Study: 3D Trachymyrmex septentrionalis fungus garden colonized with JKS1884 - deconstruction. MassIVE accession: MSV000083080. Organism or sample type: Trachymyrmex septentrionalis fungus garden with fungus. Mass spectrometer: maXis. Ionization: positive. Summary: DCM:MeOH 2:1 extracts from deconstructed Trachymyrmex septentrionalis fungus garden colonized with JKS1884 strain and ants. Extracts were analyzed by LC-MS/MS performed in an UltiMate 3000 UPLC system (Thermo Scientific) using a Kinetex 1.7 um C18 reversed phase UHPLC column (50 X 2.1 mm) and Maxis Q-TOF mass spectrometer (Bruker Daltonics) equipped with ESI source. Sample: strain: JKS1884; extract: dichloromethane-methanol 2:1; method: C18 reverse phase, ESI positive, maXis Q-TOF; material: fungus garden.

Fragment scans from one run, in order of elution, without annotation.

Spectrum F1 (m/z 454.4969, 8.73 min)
{"moz": [282.314, 300.324, 301.328, 452.516],
 "y": [6, 100, 19, 18]}

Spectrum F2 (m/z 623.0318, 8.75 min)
{"moz": [287.946, 289.944, 290.928, 329.958, 331.951, 333.951, 351.960, 353.952, 393.970, 395.964, 413.973, 415.972, 455.985, 457.982, 475.992, 477.988, 478.986, 540.006, 541.007, 558.017, 620.704, 623.032],
 "y": [4, 9, 5, 4, 14, 5, 11, 7, 25, 4, 14, 17, 18, 8, 26, 41, 4, 100, 11, 32, 39, 100]}

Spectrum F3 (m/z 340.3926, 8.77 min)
{"moz": [163.137, 310.345, 322.341, 338.341, 340.393],
 "y": [1, 1, 1, 27, 100]}

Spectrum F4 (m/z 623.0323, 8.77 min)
{"moz": [287.949, 289.943, 291.939, 329.959, 331.951, 351.959, 353.956, 393.971, 395.967, 413.976, 415.972, 455.987, 457.984, 475.992, 477.989, 478.989, 540.006, 541.010, 558.016, 559.015, 620.707, 623.033],
 "y": [5, 5, 4, 5, 10, 9, 5, 22, 4, 15, 11, 18, 7, 23, 37, 5, 100, 11, 37, 4, 37, 90]}

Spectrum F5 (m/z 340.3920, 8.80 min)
{"moz": [95.089, 102.094, 116.106, 228.231, 324.350, 338.339, 340.393],
 "y": [1, 4, 3, 1, 2, 28, 100]}

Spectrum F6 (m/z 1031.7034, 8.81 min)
{"moz": [405.220, 557.349, 589.344, 629.363, 643.378, 699.460, 701.464, 719.470, 741.467, 755.476, 759.500, 783.498, 853.586, 869.593, 871.587, 872.592, 901.562, 903.581, 943.615, 944.621, 945.618, 1031.702],
 "y": [8, 9, 10, 15, 10, 9, 9, 10, 12, 11, 9, 14, 8, 8, 14, 8, 10, 10, 61, 36, 10, 100]}

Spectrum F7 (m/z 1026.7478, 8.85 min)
{"moz": [177.129, 277.218, 335.218, 445.254, 557.345, 571.346, 589.332, 603.358, 617.369, 629.366, 643.385, 669.393, 683.453, 685.461, 739.479, 741.454, 769.488, 781.488, 795.482, 869.581, 903.585, 943.612],
 "y": [30, 33, 38, 32, 42, 32, 50, 30, 37, 64, 36, 39, 33, 33, 31, 65, 58, 100, 30, 45, 60, 33]}

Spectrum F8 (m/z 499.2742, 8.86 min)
{"moz": [111.087, 127.112, 131.090, 135.080, 140.071, 147.075, 167.062, 193.079, 282.317, 297.335, 326.377, 333.188, 339.393, 481.363, 496.541, 496.578, 497.535, 497.572, 499.271],
 "y": [6, 5, 5, 5, 7, 5, 6, 5, 5, 6, 5, 7, 11, 5, 7, 13, 9, 7, 100]}

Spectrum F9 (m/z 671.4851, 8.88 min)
{"moz": [209.114, 211.054, 247.128, 303.155, 317.211, 335.183, 335.218, 359.254, 391.243, 418.268, 431.276, 432.277, 445.298, 473.324, 487.343, 542.393, 543.396, 544.403, 583.396, 584.401, 653.475, 671.486],
 "y": [15, 15, 17, 16, 12, 12, 23, 15, 24, 14, 69, 13, 14, 12, 23, 43, 16, 11, 100, 26, 15, 37]}

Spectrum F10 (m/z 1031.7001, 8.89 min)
{"moz": [487.263, 545.340, 589.338, 601.336, 613.351, 617.365, 629.363, 653.370, 657.396, 725.467, 739.473, 741.451, 743.476, 755.479, 769.488, 770.496, 781.484, 869.571, 870.582, 903.581, 1029.686, 1031.694],
 "y": [25, 26, 27, 22, 22, 36, 45, 23, 28, 21, 31, 49, 28, 27, 42, 26, 21, 47, 24, 25, 100, 68]}

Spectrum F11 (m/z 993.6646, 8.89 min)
{"moz": [555.329, 597.376, 629.383, 630.369, 641.374, 669.399, 683.426, 709.421, 739.463, 740.437, 749.488, 779.480, 819.518, 820.504, 821.520, 867.560, 891.604, 907.595, 909.611, 910.625, 948.640, 993.674],
 "y": [20, 19, 16, 16, 16, 27, 17, 23, 22, 17, 18, 30, 16, 21, 26, 21, 17, 34, 100, 30, 16, 18]}

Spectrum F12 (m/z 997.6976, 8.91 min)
{"moz": [335.218, 433.259, 597.380, 685.460, 727.479, 739.483, 757.492, 758.492, 780.511, 781.515, 796.580, 797.512, 798.518, 821.521, 851.596, 891.599, 892.604, 909.606, 910.608, 911.620, 979.683, 997.694],
 "y": [34, 17, 14, 22, 19, 17, 24, 19, 15, 17, 17, 18, 17, 26, 16, 29, 19, 100, 47, 20, 18, 62]}

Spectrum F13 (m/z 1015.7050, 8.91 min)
{"moz": [247.131, 587.353, 589.355, 629.369, 685.396, 701.459, 739.472, 741.485, 755.461, 773.482, 781.483, 797.484, 853.582, 885.581, 886.575, 887.576, 925.605, 926.611, 927.618, 928.613, 1013.694, 1015.707],
 "y": [20, 20, 20, 45, 21, 22, 22, 26, 20, 26, 25, 34, 23, 46, 23, 27, 38, 25, 38, 20, 70, 100]}

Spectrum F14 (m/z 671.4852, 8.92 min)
{"moz": [207.099, 208.105, 223.128, 239.235, 263.124, 335.149, 337.274, 359.258, 431.280, 531.363, 543.366, 544.370, 545.375, 583.401, 671.483],
 "y": [12, 3, 3, 3, 6, 4, 4, 4, 3, 5, 100, 32, 6, 4, 5]}

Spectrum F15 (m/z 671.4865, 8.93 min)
{"moz": [109.104, 153.054, 207.101, 239.076, 261.224, 263.126, 277.213, 313.286, 317.209, 335.144, 335.229, 543.362, 544.368, 545.377, 573.490, 577.521, 583.391, 671.494],
 "y": [3, 3, 14, 3, 4, 12, 3, 4, 3, 8, 3, 100, 25, 9, 5, 6, 3, 7]}

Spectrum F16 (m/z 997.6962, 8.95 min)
{"moz": [333.202, 335.216, 433.256, 557.347, 597.374, 685.464, 727.481, 757.484, 758.485, 781.487, 782.491, 796.590, 797.519, 821.520, 851.568, 869.574, 870.583, 891.598, 907.593, 909.606, 910.606, 997.693],
 "y": [22, 51, 22, 25, 24, 29, 23, 64, 33, 57, 26, 22, 25, 26, 38, 71, 45, 31, 32, 94, 62, 100]}

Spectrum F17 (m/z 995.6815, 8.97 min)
{"moz": [317.207, 333.203, 335.218, 445.259, 597.374, 669.392, 709.429, 779.507, 781.492, 819.508, 821.514, 822.520, 861.556, 869.576, 889.578, 890.591, 891.603, 907.591, 908.592, 909.608, 910.609, 995.680],
 "y": [33, 34, 80, 31, 47, 38, 54, 33, 39, 57, 74, 41, 32, 38, 45, 34, 40, 100, 80, 90, 45, 86]}

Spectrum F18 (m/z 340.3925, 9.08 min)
{"moz": [96.083, 109.083, 109.107, 122.035, 147.105, 159.124, 186.061, 254.245, 277.148, 293.303, 318.311, 320.331, 321.332, 338.340, 340.392],
 "y": [4, 1, 1, 1, 2, 2, 2, 1, 1, 1, 1, 5, 3, 28, 100]}

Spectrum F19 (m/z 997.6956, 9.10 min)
{"moz": [335.218, 579.368, 597.374, 669.396, 709.428, 721.429, 733.426, 791.502, 803.511, 804.512, 809.523, 821.516, 822.521, 823.525, 873.589, 891.596, 892.599, 893.604, 909.606, 910.609, 911.620, 997.693],
 "y": [13, 12, 18, 17, 11, 11, 19, 19, 27, 16, 9, 100, 51, 15, 11, 35, 21, 12, 68, 38, 17, 23]}

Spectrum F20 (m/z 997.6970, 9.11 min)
{"moz": [335.218, 597.375, 669.399, 670.400, 709.431, 733.430, 739.474, 757.488, 779.510, 791.504, 797.518, 803.505, 804.511, 821.519, 822.522, 823.531, 891.597, 892.601, 909.607, 910.612, 911.617, 997.697],
 "y": [20, 21, 27, 13, 20, 15, 15, 17, 13, 13, 14, 32, 17, 100, 55, 15, 41, 23, 81, 45, 19, 28]}

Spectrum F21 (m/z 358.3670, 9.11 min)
{"moz": [119.075, 184.197, 220.104, 229.108, 254.282, 282.317, 283.326, 284.284, 284.329, 285.332, 355.408, 356.346, 356.412],
 "y": [8, 4, 4, 4, 4, 38, 12, 3, 100, 14, 14, 4, 34]}

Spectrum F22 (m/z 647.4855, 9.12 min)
{"moz": [152.038, 160.124, 193.078, 195.098, 198.049, 211.058, 247.131, 251.145, 259.205, 335.221, 340.396, 350.266, 407.277, 449.315, 463.339, 508.376, 515.391, 518.397, 559.395, 560.397, 629.466, 647.479],
 "y": [10, 10, 12, 15, 19, 31, 21, 10, 15, 19, 15, 12, 31, 12, 24, 11, 14, 13, 100, 23, 14, 15]}

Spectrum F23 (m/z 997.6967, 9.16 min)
{"moz": [335.217, 557.345, 613.369, 629.368, 669.398, 670.400, 693.397, 739.475, 757.485, 763.478, 764.477, 781.487, 782.490, 821.518, 851.564, 869.576, 870.578, 891.595, 909.606, 910.610, 911.619, 997.694],
 "y": [22, 19, 16, 42, 42, 20, 22, 24, 19, 32, 18, 100, 47, 26, 28, 31, 16, 15, 73, 41, 15, 48]}

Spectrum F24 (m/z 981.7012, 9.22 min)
{"moz": [581.380, 651.458, 669.466, 670.474, 723.482, 741.489, 742.494, 753.486, 763.513, 764.523, 780.583, 781.520, 805.528, 806.523, 875.608, 876.605, 893.612, 894.622, 895.614, 963.691, 964.688, 981.701],
 "y": [20, 13, 24, 13, 13, 51, 26, 13, 14, 19, 13, 33, 49, 22, 43, 24, 100, 72, 26, 14, 14, 50]}

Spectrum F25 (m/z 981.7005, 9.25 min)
{"moz": [317.207, 335.218, 517.351, 651.463, 669.472, 741.487, 753.490, 764.513, 765.505, 766.490, 780.595, 781.514, 805.528, 835.576, 853.585, 875.597, 891.601, 893.611, 894.612, 895.628, 963.697, 981.700],
 "y": [24, 31, 19, 21, 33, 42, 25, 18, 32, 18, 28, 27, 23, 22, 58, 24, 23, 100, 62, 20, 22, 62]}

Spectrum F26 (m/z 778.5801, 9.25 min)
{"moz": [113.095, 159.121, 177.163, 184.073, 187.038, 275.197, 341.302, 348.289, 433.305, 453.341, 490.366, 496.317, 706.632, 707.622, 707.650, 708.651, 761.581, 778.580],
 "y": [1, 1, 1, 1, 1, 1, 1, 1, 2, 1, 1, 1, 1, 1, 1, 1, 1, 100]}

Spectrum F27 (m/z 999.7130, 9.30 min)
{"moz": [277.213, 335.220, 505.283, 517.353, 533.338, 599.385, 657.396, 667.449, 697.428, 709.464, 739.470, 767.514, 823.536, 824.537, 893.604, 894.620, 909.602, 911.625, 912.628, 913.618, 997.699, 999.711],
 "y": [20, 37, 22, 20, 19, 19, 28, 19, 31, 19, 27, 23, 65, 39, 33, 28, 20, 100, 54, 20, 21, 62]}

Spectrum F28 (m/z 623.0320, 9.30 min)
{"moz": [268.298, 287.948, 289.942, 290.926, 300.325, 331.951, 351.958, 373.967, 393.970, 413.979, 415.971, 455.987, 457.982, 475.994, 477.988, 478.991, 540.006, 541.010, 558.017, 559.016, 620.705, 623.030],
 "y": [8, 7, 7, 7, 13, 12, 6, 8, 19, 15, 18, 20, 6, 23, 40, 7, 100, 9, 33, 6, 88, 89]}

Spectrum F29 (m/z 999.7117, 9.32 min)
{"moz": [335.220, 433.256, 445.253, 475.265, 505.276, 517.343, 605.369, 627.390, 645.395, 669.404, 711.482, 739.478, 740.488, 757.483, 823.535, 824.537, 893.611, 894.616, 911.624, 912.627, 913.629, 999.708],
 "y": [22, 14, 12, 15, 12, 13, 13, 18, 16, 18, 13, 19, 13, 20, 51, 35, 32, 19, 100, 57, 16, 47]}

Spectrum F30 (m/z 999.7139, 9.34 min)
{"moz": [181.048, 253.068, 321.168, 335.219, 433.258, 445.255, 505.273, 629.376, 645.402, 669.401, 739.480, 757.489, 781.490, 782.492, 823.533, 824.540, 851.563, 893.618, 911.625, 912.629, 913.626, 999.715],
 "y": [22, 19, 19, 24, 21, 17, 21, 20, 20, 21, 19, 17, 55, 25, 44, 21, 19, 31, 100, 53, 21, 62]}

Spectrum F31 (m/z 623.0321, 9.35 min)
{"moz": [282.278, 287.943, 289.943, 300.326, 311.950, 329.959, 331.956, 333.951, 351.959, 353.955, 393.968, 413.976, 415.973, 455.985, 457.987, 475.993, 477.988, 540.003, 541.007, 558.016, 620.706, 623.031],
 "y": [5, 6, 7, 11, 5, 5, 7, 6, 9, 5, 24, 16, 13, 15, 8, 18, 30, 92, 12, 32, 76, 100]}

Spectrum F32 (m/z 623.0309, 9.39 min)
{"moz": [289.937, 290.924, 300.323, 311.946, 329.958, 331.955, 333.950, 351.959, 353.955, 393.969, 395.959, 413.976, 415.971, 455.988, 475.991, 477.987, 478.988, 540.007, 541.010, 558.016, 620.705, 623.029],
 "y": [6, 5, 18, 6, 6, 10, 6, 11, 6, 18, 5, 14, 15, 18, 27, 44, 8, 100, 10, 33, 81, 83]}

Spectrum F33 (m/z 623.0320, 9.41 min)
{"moz": [247.932, 287.947, 289.944, 300.325, 331.954, 333.951, 349.956, 351.956, 353.953, 373.975, 393.972, 413.976, 415.978, 455.987, 475.995, 477.987, 478.994, 540.006, 541.008, 558.016, 620.707, 623.032],
 "y": [5, 4, 5, 11, 6, 5, 5, 9, 4, 4, 22, 11, 9, 12, 17, 28, 6, 69, 9, 24, 75, 100]}

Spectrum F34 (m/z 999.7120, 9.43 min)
{"moz": [429.223, 445.251, 589.332, 601.339, 629.367, 630.369, 723.444, 724.452, 725.492, 741.457, 743.471, 744.466, 783.504, 851.590, 869.578, 871.590, 872.590, 909.611, 910.610, 911.620, 997.692, 999.709],
 "y": [22, 20, 52, 20, 100, 33, 26, 16, 21, 49, 46, 19, 20, 18, 18, 49, 22, 46, 30, 21, 37, 62]}

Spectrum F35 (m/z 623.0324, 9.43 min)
{"moz": [269.935, 287.952, 289.944, 291.937, 300.325, 331.952, 351.957, 353.954, 373.965, 393.966, 413.975, 415.969, 455.990, 457.984, 475.992, 477.988, 478.986, 540.004, 541.008, 558.018, 620.704, 623.033],
 "y": [6, 6, 5, 7, 18, 11, 7, 10, 4, 17, 13, 14, 19, 7, 22, 27, 4, 76, 11, 28, 100, 86]}

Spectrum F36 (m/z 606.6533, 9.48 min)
{"moz": [132.100, 196.137, 267.265, 268.300, 282.311, 284.332, 296.331, 297.338, 321.233, 323.327, 324.371, 326.369, 328.374, 340.396, 352.389, 356.392, 520.576, 590.648, 603.506, 604.497, 604.634, 606.655],
 "y": [2, 2, 5, 2, 2, 3, 3, 3, 3, 8, 2, 2, 3, 2, 8, 3, 2, 5, 3, 4, 8, 100]}

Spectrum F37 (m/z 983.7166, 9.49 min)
{"moz": [265.142, 541.351, 683.451, 701.455, 702.478, 723.477, 725.493, 741.490, 742.493, 743.504, 765.487, 835.573, 836.580, 853.583, 854.590, 855.597, 893.611, 894.611, 895.623, 896.643, 981.699, 983.720],
 "y": [23, 29, 23, 68, 26, 32, 25, 100, 41, 26, 26, 31, 24, 66, 29, 48, 36, 29, 76, 35, 48, 69]}

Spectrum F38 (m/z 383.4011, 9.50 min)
{"moz": [100.080, 119.090, 125.090, 177.168, 198.217, 267.275, 282.311, 283.313, 308.302, 311.293, 312.322, 322.348, 328.316, 340.361, 340.391, 341.392, 380.429, 381.148, 381.417, 383.397],
 "y": [9, 12, 6, 7, 7, 7, 74, 17, 8, 8, 15, 10, 6, 32, 50, 20, 13, 11, 21, 100]}

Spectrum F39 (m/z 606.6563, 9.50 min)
{"moz": [95.054, 137.138, 169.107, 196.141, 267.261, 268.272, 282.309, 284.326, 296.331, 323.337, 325.201, 326.377, 338.372, 340.386, 352.394, 356.383, 591.658, 603.495, 604.505, 604.596, 604.648, 606.654],
 "y": [2, 2, 2, 3, 6, 5, 3, 4, 11, 4, 3, 3, 3, 6, 14, 3, 2, 3, 3, 3, 4, 100]}

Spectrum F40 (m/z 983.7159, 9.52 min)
{"moz": [501.353, 541.346, 557.373, 671.492, 701.462, 713.461, 725.470, 741.477, 742.490, 743.495, 767.502, 835.566, 837.609, 853.589, 854.606, 855.596, 856.602, 893.610, 894.622, 895.629, 981.705, 983.719],
 "y": [29, 24, 24, 22, 29, 24, 29, 58, 35, 27, 27, 24, 26, 62, 26, 78, 45, 100, 79, 62, 69, 75]}

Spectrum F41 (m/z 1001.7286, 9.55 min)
{"moz": [181.047, 251.125, 253.069, 281.138, 335.146, 353.158, 445.249, 449.249, 475.265, 476.274, 477.274, 487.261, 505.272, 517.289, 687.476, 710.500, 729.486, 913.636, 914.641, 915.648, 998.707, 1001.725],
 "y": [38, 21, 32, 21, 22, 30, 23, 20, 24, 23, 19, 24, 21, 30, 21, 35, 19, 100, 47, 19, 22, 91]}

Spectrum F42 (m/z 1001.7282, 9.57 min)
{"moz": [181.046, 195.066, 253.068, 265.138, 281.139, 353.154, 365.232, 477.276, 493.275, 545.271, 587.347, 629.368, 630.372, 699.448, 711.478, 717.451, 729.499, 783.506, 871.587, 913.634, 914.647, 1001.733],
 "y": [25, 19, 27, 28, 24, 30, 20, 23, 21, 19, 23, 45, 20, 21, 30, 24, 21, 30, 37, 100, 56, 79]}

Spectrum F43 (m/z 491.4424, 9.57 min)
{"moz": [103.052, 111.071, 152.105, 163.042, 227.043, 275.112, 340.401, 407.814, 422.805, 489.292, 489.431, 491.437],
 "y": [4, 4, 3, 3, 3, 4, 5, 3, 3, 4, 18, 100]}

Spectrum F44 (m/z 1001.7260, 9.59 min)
{"moz": [405.221, 547.324, 565.328, 587.355, 605.363, 629.367, 687.477, 699.447, 700.446, 717.452, 719.469, 741.487, 759.500, 760.501, 783.504, 784.504, 853.577, 871.588, 872.596, 913.636, 914.642, 1001.725],
 "y": [36, 29, 31, 31, 35, 43, 35, 39, 25, 32, 30, 25, 38, 28, 55, 24, 30, 48, 39, 91, 61, 100]}

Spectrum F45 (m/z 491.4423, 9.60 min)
{"moz": [110.097, 131.090, 269.147, 362.215, 489.332, 489.431, 491.447],
 "y": [6, 8, 8, 6, 11, 47, 100]}

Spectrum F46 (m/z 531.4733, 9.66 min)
{"moz": [133.079, 176.079, 320.102, 377.781, 465.197, 475.293, 528.530, 529.459, 531.480],
 "y": [3, 3, 3, 3, 3, 3, 4, 36, 100]}

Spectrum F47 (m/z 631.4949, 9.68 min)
{"moz": [362.189, 418.253, 419.256, 474.250, 474.312, 475.314, 476.317, 530.373, 531.384, 586.435, 587.440],
 "y": [7, 24, 9, 4, 100, 20, 6, 62, 20, 33, 15]}

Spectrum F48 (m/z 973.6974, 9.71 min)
{"moz": [333.202, 335.224, 377.266, 391.278, 477.353, 501.356, 627.454, 713.491, 725.494, 726.499, 739.518, 755.577, 756.576, 813.594, 827.605, 851.597, 868.583, 885.610, 886.612, 887.618, 939.686, 973.691],
 "y": [27, 24, 24, 29, 19, 23, 22, 19, 33, 24, 31, 23, 26, 29, 21, 19, 18, 100, 95, 31, 22, 87]}

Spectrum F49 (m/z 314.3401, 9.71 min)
{"moz": [100.111, 114.134, 156.177, 182.073, 186.109, 212.231, 216.100, 244.267, 254.279, 257.226, 268.296, 282.316, 283.281, 283.316, 285.331, 312.318, 312.358, 314.338],
 "y": [6, 6, 14, 4, 5, 7, 4, 8, 18, 5, 13, 100, 7, 9, 6, 5, 8, 19]}

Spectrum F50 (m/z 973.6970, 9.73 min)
{"moz": [333.204, 335.222, 377.269, 461.361, 501.353, 573.377, 643.458, 661.462, 701.498, 702.496, 715.507, 725.492, 726.498, 787.574, 795.578, 813.580, 814.599, 827.594, 828.599, 885.607, 886.608, 973.696],
 "y": [17, 19, 17, 15, 16, 15, 17, 24, 36, 24, 17, 38, 20, 16, 28, 39, 15, 24, 21, 100, 66, 71]}

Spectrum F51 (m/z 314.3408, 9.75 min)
{"moz": [128.144, 184.207, 198.219, 226.253, 240.265, 244.266, 254.286, 268.299, 282.314, 283.319, 284.320, 312.365, 314.341],
 "y": [3, 4, 5, 13, 4, 11, 9, 5, 100, 23, 3, 3, 7]}

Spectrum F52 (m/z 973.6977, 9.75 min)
{"moz": [643.484, 645.469, 661.467, 673.459, 675.477, 701.492, 715.500, 725.501, 739.521, 755.578, 787.577, 795.574, 796.574, 811.616, 813.582, 814.587, 827.598, 828.607, 885.608, 886.611, 939.684, 973.699],
 "y": [24, 29, 45, 30, 24, 70, 25, 29, 22, 30, 25, 24, 28, 27, 59, 29, 41, 23, 100, 64, 25, 86]}

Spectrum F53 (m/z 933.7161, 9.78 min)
{"moz": [247.127, 317.209, 485.356, 569.374, 613.458, 624.426, 635.276, 635.470, 653.469, 680.502, 681.521, 764.592, 765.604, 793.603, 794.604, 845.532, 845.626, 846.628, 847.634, 915.719, 916.711, 933.722],
 "y": [10, 9, 23, 10, 9, 9, 9, 15, 17, 17, 9, 17, 11, 13, 12, 11, 100, 31, 12, 37, 35, 37]}

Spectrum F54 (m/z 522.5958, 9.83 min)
{"moz": [184.127, 211.210, 212.248, 240.242, 243.286, 268.294, 270.317, 271.317, 282.313, 284.322, 286.308, 296.327, 298.314, 300.329, 328.355, 356.393, 357.391, 422.212, 480.508, 506.540, 520.589, 522.594],
 "y": [2, 2, 2, 2, 2, 2, 6, 2, 2, 2, 2, 5, 3, 2, 9, 2, 2, 2, 2, 3, 5, 100]}

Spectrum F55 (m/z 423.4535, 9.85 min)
{"moz": [97.104, 111.118, 137.129, 172.204, 173.211, 186.190, 200.199, 200.237, 201.198, 240.275, 267.280, 268.310, 282.317, 284.335, 296.260, 314.305, 338.380, 352.350, 354.380, 370.368, 395.407, 421.210],
 "y": [44, 46, 60, 34, 32, 38, 39, 47, 33, 57, 57, 31, 81, 38, 36, 33, 100, 90, 39, 32, 32, 56]}

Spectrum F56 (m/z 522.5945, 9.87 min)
{"moz": [99.045, 187.148, 226.224, 239.239, 240.259, 267.268, 268.299, 269.302, 270.320, 271.323, 272.298, 296.329, 300.342, 328.357, 330.312, 338.384, 370.415, 395.382, 464.375, 506.568, 520.579, 522.593],
 "y": [2, 2, 2, 3, 2, 4, 4, 3, 6, 3, 2, 4, 3, 7, 2, 2, 2, 2, 2, 2, 6, 100]}

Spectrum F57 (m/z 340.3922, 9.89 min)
{"moz": [145.070, 340.391],
 "y": [4, 100]}

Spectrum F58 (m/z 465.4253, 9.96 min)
{"moz": [135.119, 140.137, 175.149, 183.171, 184.206, 185.079, 237.110, 242.281, 282.290, 296.314, 300.330, 314.342, 317.320, 326.374, 337.168, 338.373, 340.394, 352.369, 356.390, 403.251, 422.387, 465.428],
 "y": [1, 1, 1, 1, 1, 1, 1, 1, 1, 1, 1, 1, 1, 1, 1, 12, 5, 2, 9, 1, 1, 100]}

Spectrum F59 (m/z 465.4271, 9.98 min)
{"moz": [156.097, 181.099, 184.177, 277.302, 285.331, 299.072, 299.943, 312.289, 325.372, 338.379, 340.386, 341.402, 356.389, 387.223, 407.445, 463.238, 465.426],
 "y": [2, 2, 2, 2, 2, 4, 2, 2, 2, 11, 3, 2, 11, 2, 2, 4, 100]}

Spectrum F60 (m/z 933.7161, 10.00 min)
{"moz": [317.210, 335.216, 485.357, 569.381, 621.488, 635.463, 653.476, 654.478, 680.487, 681.503, 693.502, 764.589, 765.591, 793.595, 804.616, 845.631, 846.631, 847.631, 915.708, 916.709, 917.706, 933.714],
 "y": [15, 24, 12, 10, 12, 13, 29, 13, 17, 13, 11, 22, 12, 14, 16, 100, 52, 14, 44, 28, 12, 59]}

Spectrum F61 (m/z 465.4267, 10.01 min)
{"moz": [181.079, 201.135, 256.291, 257.309, 272.297, 282.320, 285.327, 301.330, 338.377, 340.395, 356.389, 407.346, 465.429],
 "y": [3, 4, 5, 4, 4, 4, 4, 4, 54, 18, 42, 4, 100]}

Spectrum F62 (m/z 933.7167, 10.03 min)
{"moz": [317.209, 335.222, 401.267, 621.483, 653.476, 654.481, 680.497, 681.503, 693.508, 764.591, 793.589, 794.606, 803.619, 804.617, 805.625, 845.627, 846.630, 847.642, 915.709, 916.705, 917.719, 933.715],
 "y": [18, 23, 13, 20, 22, 13, 26, 12, 16, 23, 24, 13, 13, 35, 25, 100, 57, 17, 51, 30, 13, 76]}

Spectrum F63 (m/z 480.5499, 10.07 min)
{"moz": [191.091, 205.002, 212.198, 219.792, 256.298, 258.122, 265.109, 282.312, 284.339, 310.353, 328.343, 338.368, 352.390, 356.376, 406.268, 478.524, 480.549],
 "y": [1, 1, 1, 1, 3, 1, 1, 1, 1, 1, 1, 2, 1, 1, 1, 1, 100]}
